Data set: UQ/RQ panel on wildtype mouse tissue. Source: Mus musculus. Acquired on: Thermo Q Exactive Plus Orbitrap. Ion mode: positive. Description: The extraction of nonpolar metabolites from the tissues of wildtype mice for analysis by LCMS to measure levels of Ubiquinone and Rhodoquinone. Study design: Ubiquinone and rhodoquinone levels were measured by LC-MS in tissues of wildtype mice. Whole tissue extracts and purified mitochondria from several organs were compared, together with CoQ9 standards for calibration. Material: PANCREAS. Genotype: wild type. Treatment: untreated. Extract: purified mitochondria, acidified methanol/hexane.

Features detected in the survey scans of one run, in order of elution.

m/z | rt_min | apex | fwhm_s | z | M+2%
912.724 | 4.41 | 2.5e4 | 5 | - | -
937.741 | 4.41 | 2.3e4 | 6 | - | -
632.411 | 4.42 | 7.7e4 | 4 | - | -
893.682 | 4.42 | 7.2e4 | 7 | 2 | -
631.415 | 4.42 | 6.6e4 | 4 | - | -
684.542 | 4.42 | 5.8e4 | 8 | - | -
630.406 | 4.42 | 5.4e4 | 3 | - | -
722.633 | 4.42 | 4.9e4 | 4 | - | -
641.453 | 4.42 | 4.9e4 | 2 | - | -
690.375 | 4.42 | 4.1e4 | 3 | - | -
812.650 | 4.42 | 3.4e4 | 11 | - | -
897.730 | 4.42 | 3.1e4 | 7 | - | -
883.725 | 4.42 | 3.0e4 | 6 | - | -
688.380 | 4.42 | 3.0e4 | 4 | - | -
699.044 | 4.42 | 2.8e4 | 9 | - | -
919.731 | 4.42 | 2.6e4 | 7 | - | -
935.747 | 4.42 | 2.5e4 | 2 | - | -
626.370 | 4.42 | 2.5e4 | 6 | - | -
895.169 | 4.42 | 2.3e4 | 5 | - | -
652.566 | 4.43 | 5.4e4 | 6 | - | -
866.679 | 4.43 | 3.5e4 | 6 | - | -
799.632 | 4.43 | 3.5e4 | 4 | - | -
654.563 | 4.43 | 3.4e4 | 5 | - | -
931.686 | 4.43 | 3.4e4 | 9 | - | -
868.715 | 4.43 | 3.2e4 | 7 | - | -
668.610 | 4.43 | 3.2e4 | 7 | - | -
957.749 | 4.43 | 2.8e4 | 3 | - | -
859.671 | 4.43 | 2.8e4 | 6 | - | -
841.687 | 4.43 | 2.7e4 | 2 | - | -
954.740 | 4.43 | 2.2e4 | 6 | 1 | 104
742.578 | 4.44 | 5.5e4 | 8 | - | -
923.194 | 4.44 | 4.5e4 | 4 | - | -
774.570 | 4.44 | 4.2e4 | 10 | - | -
888.660 | 4.44 | 4.1e4 | 5 | - | -
887.654 | 4.44 | 3.9e4 | 14 | - | -
801.614 | 4.44 | 3.8e4 | 14 | - | -
850.708 | 4.44 | 3.5e4 | 4 | - | -
615.496 | 4.44 | 3.3e4 | 2 | - | -
792.531 | 4.44 | 3.1e4 | 4 | - | -
797.668 | 4.44 | 2.4e4 | 7 | - | -
716.540 | 4.45 | 6.7e4 | 4 | - | -
790.588 | 4.45 | 3.9e4 | 3 | - | -
924.738 | 4.45 | 2.8e4 | 7 | - | -
911.711 | 4.45 | 2.8e4 | 5 | - | -
976.751 | 4.45 | 2.5e4 | 6 | - | -
747.590 | 4.45 | 2.2e4 | 4 | - | -
752.508 | 4.46 | 7.0e4 | 6 | - | -
734.535 | 4.46 | 5.9e4 | 4 | - | -
774.431 | 4.46 | 3.4e4 | 4 | - | -
712.050 | 4.46 | 2.6e4 | 6 | - | -
731.414 | 4.46 | 2.5e4 | 8 | - | -
669.416 | 4.47 | 5.1e4 | 8 | - | -
725.458 | 4.47 | 4.4e4 | 2 | - | -
977.726 | 4.47 | 2.5e4 | 4 | - | -
677.034 | 4.47 | 2.5e4 | 6 | - | -
666.610 | 4.48 | 5.0e4 | 8 | 1 | -
838.707 | 4.48 | 4.4e4 | 9 | - | -
640.582 | 4.48 | 4.1e4 | 4 | - | -
971.775 | 4.48 | 3.2e4 | 11 | - | -
878.722 | 4.48 | 2.5e4 | 5 | - | -
736.632 | 4.49 | 6.6e4 | 7 | - | -
864.706 | 4.49 | 5.5e4 | 5 | - | -
682.607 | 4.49 | 5.1e4 | 4 | - | -
636.385 | 4.49 | 4.0e4 | 2 | - | -
695.609 | 4.49 | 3.7e4 | 8 | - | -
697.622 | 4.49 | 2.4e4 | 6 | - | -
980.750 | 4.49 | 2.4e4 | 8 | - | -
738.639 | 4.51 | 6.7e4 | 12 | - | -
780.692 | 4.51 | 5.4e4 | 17 | - | -
722.628 | 4.51 | 5.3e4 | 6 | - | -
708.624 | 4.51 | 4.6e4 | 6 | - | -
754.668 | 4.51 | 4.2e4 | 6 | - | -
795.700 | 4.51 | 3.9e4 | 7 | - | -
876.648 | 4.51 | 3.9e4 | 20 | - | -
865.729 | 4.51 | 3.8e4 | 6 | - | -
872.645 | 4.51 | 3.5e4 | 13 | - | -
875.626 | 4.51 | 3.5e4 | 4 | - | -
778.679 | 4.51 | 2.9e4 | 2 | - | -
611.605 | 4.51 | 2.5e4 | 10 | - | -
696.635 | 4.52 | 8.0e4 | 6 | - | -
829.630 | 4.52 | 6.3e4 | 6 | - | -
727.598 | 4.52 | 5.7e4 | 6 | - | -
726.599 | 4.52 | 5.5e4 | 4 | - | -
922.756 | 4.52 | 5.4e4 | 4 | - | -
866.723 | 4.52 | 5.0e4 | 3 | - | -
916.679 | 4.52 | 4.5e4 | 6 | 1 | -
764.655 | 4.52 | 4.2e4 | 6 | - | -
912.760 | 4.52 | 3.2e4 | 3 | - | -
854.710 | 4.52 | 2.3e4 | 6 | - | -
654.559 | 4.53 | 7.3e4 | 3 | - | -
774.598 | 4.53 | 6.7e4 | 6 | - | -
896.746 | 4.53 | 6.6e4 | 10 | - | -
821.563 | 4.53 | 6.4e4 | 4 | - | -
837.571 | 4.53 | 6.2e4 | 3 | - | -
793.537 | 4.53 | 4.5e4 | 9 | - | -
894.601 | 4.53 | 4.4e4 | 2 | - | -
920.709 | 4.53 | 4.1e4 | 20 | - | -
880.753 | 4.53 | 3.3e4 | 7 | - | -
863.599 | 4.53 | 3.1e4 | 9 | - | -
929.722 | 4.53 | 3.0e4 | 11 | - | -
907.626 | 4.53 | 2.6e4 | 8 | - | -
840.552 | 4.53 | 2.6e4 | 9 | - | -
801.659 | 4.54 | 7.6e4 | 6 | - | -
856.656 | 4.54 | 7.5e4 | 6 | - | -
857.661 | 4.54 | 7.4e4 | 4 | - | -
843.673 | 4.54 | 7.2e4 | 4 | - | -
713.587 | 4.54 | 6.8e4 | 4 | - | -
627.539 | 4.54 | 6.7e4 | 2 | - | -
811.595 | 4.54 | 6.6e4 | 6 | - | -
915.726 | 4.54 | 6.3e4 | 7 | - | -
717.551 | 4.54 | 6.3e4 | 14 | - | -
718.542 | 4.54 | 5.5e4 | 7 | - | -
953.775 | 4.54 | 4.8e4 | 7 | - | -
841.680 | 4.54 | 4.6e4 | 4 | - | -
975.749 | 4.54 | 4.3e4 | 6 | - | -
887.695 | 4.54 | 4.1e4 | 4 | - | -
849.603 | 4.54 | 4.1e4 | 4 | - | -
840.698 | 4.54 | 3.9e4 | 14 | - | -
872.697 | 4.54 | 3.9e4 | 7 | - | -
974.756 | 4.54 | 3.9e4 | 6 | - | -
972.754 | 4.54 | 3.8e4 | 18 | - | -
943.734 | 4.54 | 3.6e4 | 4 | - | -
704.608 | 4.54 | 3.5e4 | 7 | - | -
683.535 | 4.54 | 3.4e4 | 6 | - | -
693.455 | 4.54 | 2.7e4 | 8 | - | -
969.770 | 4.54 | 2.7e4 | 7 | - | -
743.612 | 4.55 | 6.7e4 | 9 | - | -
897.749 | 4.55 | 6.5e4 | 7 | - | -
737.545 | 4.55 | 6.1e4 | 2 | - | -
895.738 | 4.55 | 5.9e4 | 6 | - | -
834.604 | 4.55 | 5.4e4 | 4 | - | -
952.784 | 4.55 | 5.3e4 | 7 | - | -
921.724 | 4.55 | 5.3e4 | 6 | - | -
791.574 | 4.55 | 5.1e4 | 6 | - | -
915.738 | 4.55 | 4.7e4 | 4 | - | -
929.738 | 4.55 | 4.3e4 | 4 | - | -
923.773 | 4.55 | 4.1e4 | 4 | - | -
962.803 | 4.55 | 3.9e4 | 2 | - | -
671.565 | 4.55 | 3.8e4 | 4 | - | -
978.803 | 4.55 | 3.8e4 | 4 | - | -
944.730 | 4.55 | 3.7e4 | 7 | - | -
945.737 | 4.55 | 3.7e4 | 7 | - | -
692.613 | 4.55 | 3.5e4 | 13 | - | -
913.736 | 4.55 | 3.1e4 | 6 | - | -
966.776 | 4.55 | 2.8e4 | 10 | - | -
893.745 | 4.55 | 2.5e4 | 3 | - | -
933.708 | 4.55 | 2.2e4 | 9 | - | -
858.665 | 4.56 | 7.9e4 | 7 | - | -
774.580 | 4.56 | 7.2e4 | 5 | - | -
708.636 | 4.56 | 7.2e4 | 6 | 1 | 87
898.771 | 4.56 | 6.9e4 | 4 | 1 | -
670.548 | 4.56 | 6.4e4 | 5 | - | -
738.650 | 4.56 | 6.2e4 | 6 | - | -
871.708 | 4.56 | 6.0e4 | 8 | - | -
775.567 | 4.56 | 5.1e4 | 8 | - | -
720.525 | 4.56 | 5.0e4 | 4 | - | -
936.767 | 4.56 | 4.6e4 | 6 | - | -
820.698 | 4.56 | 4.4e4 | 7 | 1 | -
606.553 | 4.56 | 4.4e4 | 7 | - | -
853.730 | 4.56 | 3.8e4 | 6 | - | -
748.643 | 4.56 | 3.2e4 | 7 | - | -
996.808 | 4.56 | 3.2e4 | 6 | - | -
864.628 | 4.56 | 3.0e4 | 10 | - | -
693.616 | 4.56 | 2.6e4 | 6 | - | -
605.548 | 4.57 | 6.7e4 | 9 | - | -
678.595 | 4.57 | 5.9e4 | 13 | - | -
870.710 | 4.57 | 5.6e4 | 5 | - | -
754.649 | 4.57 | 5.4e4 | 4 | - | -
910.767 | 4.57 | 5.1e4 | 6 | - | -
707.634 | 4.57 | 4.1e4 | 6 | - | -
911.754 | 4.57 | 3.9e4 | 7 | - | -
651.622 | 4.57 | 3.8e4 | 9 | - | -
854.719 | 4.57 | 3.6e4 | 2 | - | -
878.776 | 4.57 | 3.6e4 | 4 | - | -
776.672 | 4.57 | 3.3e4 | 5 | - | -
777.677 | 4.57 | 3.0e4 | 2 | - | -
616.459 | 4.57 | 3.0e4 | 8 | - | -
725.653 | 4.57 | 2.8e4 | 7 | - | -
970.754 | 4.57 | 2.6e4 | 7 | - | -
722.649 | 4.58 | 5.7e4 | 7 | 1 | 88
866.738 | 4.58 | 5.7e4 | 7 | 1 | -
621.548 | 4.58 | 3.7e4 | 10 | - | -
645.333 | 4.58 | 2.9e4 | 2 | - | -
701.425 | 4.59 | 7.2e4 | 2 | - | -
956.866 | 4.59 | 6.4e4 | 4 | - | -
608.501 | 4.59 | 6.2e4 | 4 | 1 | -
716.564 | 4.59 | 5.7e4 | 3 | - | -
638.437 | 4.59 | 5.6e4 | 4 | - | -
892.750 | 4.59 | 3.8e4 | 4 | - | -
836.738 | 4.59 | 3.4e4 | 5 | 1 | -
721.639 | 4.59 | 2.4e4 | 4 | - | -
723.493 | 4.60 | 4.9e4 | 7 | - | -
674.592 | 4.60 | 3.0e4 | 4 | - | -
797.667 | 4.60 | 2.2e4 | 6 | - | -
764.675 | 4.61 | 7.3e4 | 6 | 1 | -
746.556 | 4.61 | 4.0e4 | 4 | - | -
732.639 | 4.61 | 3.8e4 | 3 | - | -
798.672 | 4.61 | 3.5e4 | 6 | - | -
620.583 | 4.61 | 3.3e4 | 6 | - | -
823.732 | 4.61 | 3.3e4 | 7 | - | -
